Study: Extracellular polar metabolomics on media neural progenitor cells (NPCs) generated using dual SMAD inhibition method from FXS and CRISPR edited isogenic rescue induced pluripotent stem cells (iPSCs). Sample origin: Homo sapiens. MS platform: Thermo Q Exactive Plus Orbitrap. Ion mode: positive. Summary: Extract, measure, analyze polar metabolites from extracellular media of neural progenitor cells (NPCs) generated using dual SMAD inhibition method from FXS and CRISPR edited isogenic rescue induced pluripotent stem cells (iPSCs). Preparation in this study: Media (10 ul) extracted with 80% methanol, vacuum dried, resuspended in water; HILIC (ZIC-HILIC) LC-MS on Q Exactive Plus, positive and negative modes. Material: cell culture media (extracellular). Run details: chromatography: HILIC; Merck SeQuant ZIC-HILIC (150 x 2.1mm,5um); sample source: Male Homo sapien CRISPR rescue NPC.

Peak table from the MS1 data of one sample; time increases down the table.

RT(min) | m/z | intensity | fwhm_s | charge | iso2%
14.16 | 148.087 | 3.7e4 | 39 | - | -
14.16 | 278.994 | 2.7e4 | 12 | - | -
14.19 | 96.081 | 4.6e5 | 146 | - | -
14.19 | 197.128 | 5.1e4 | 67 | - | -
14.19 | 174.149 | 3.2e4 | 19 | - | -
14.21 | 152.082 | 5.2e4 | 146 | - | -
14.21 | 487.890 | 4.8e4 | 29 | - | -
14.21 | 221.074 | 3.9e4 | 26 | - | -
14.24 | 225.144 | 4.4e4 | 100 | - | -
14.24 | 277.061 | 3.8e4 | 30 | - | -
14.24 | 142.142 | 3.5e4 | 9 | - | -
14.24 | 352.921 | 2.9e4 | 14 | - | -
14.26 | 74.095 | 7.0e4 | 52 | - | -
14.26 | 74.099 | 5.5e4 | 26 | - | -
14.26 | 164.070 | 3.8e4 | 29 | - | -
14.26 | 90.080 | 3.7e4 | 13 | - | -
14.28 | 155.990 | 4.0e4 | 17 | - | -
14.28 | 197.008 | 3.8e4 | 33 | - | -
14.28 | 188.129 | 3.7e4 | 10 | - | -
14.28 | 192.098 | 3.6e4 | 35 | - | -
14.28 | 117.066 | 3.3e4 | 25 | - | -
14.31 | 184.097 | 3.4e4 | 10 | - | -
14.31 | 248.196 | 3.2e4 | 12 | - | -
14.33 | 313.933 | 4.7e4 | 61 | - | -
14.33 | 201.972 | 3.2e4 | 17 | - | -
14.33 | 209.092 | 3.0e4 | 19 | - | -
14.36 | 160.116 | 5.3e4 | 94 | - | -
14.38 | 123.051 | 5.0e4 | 46 | - | -
14.38 | 180.044 | 5.0e4 | 82 | - | -
14.38 | 208.133 | 3.6e4 | 46 | - | -
14.40 | 87.056 | 4.5e4 | 32 | - | -
14.40 | 126.128 | 4.0e4 | 46 | - | -
14.40 | 210.133 | 3.9e4 | 19 | - | -
14.40 | 241.179 | 3.7e4 | 9 | - | -
14.43 | 97.029 | 3.9e4 | 35 | - | -
14.43 | 81.070 | 3.7e4 | 22 | - | -
14.43 | 186.076 | 3.6e4 | 16 | - | -
14.43 | 205.086 | 3.5e4 | 10 | - | -
14.43 | 154.072 | 3.3e4 | 19 | - | -
14.43 | 173.201 | 3.0e4 | 9 | - | -
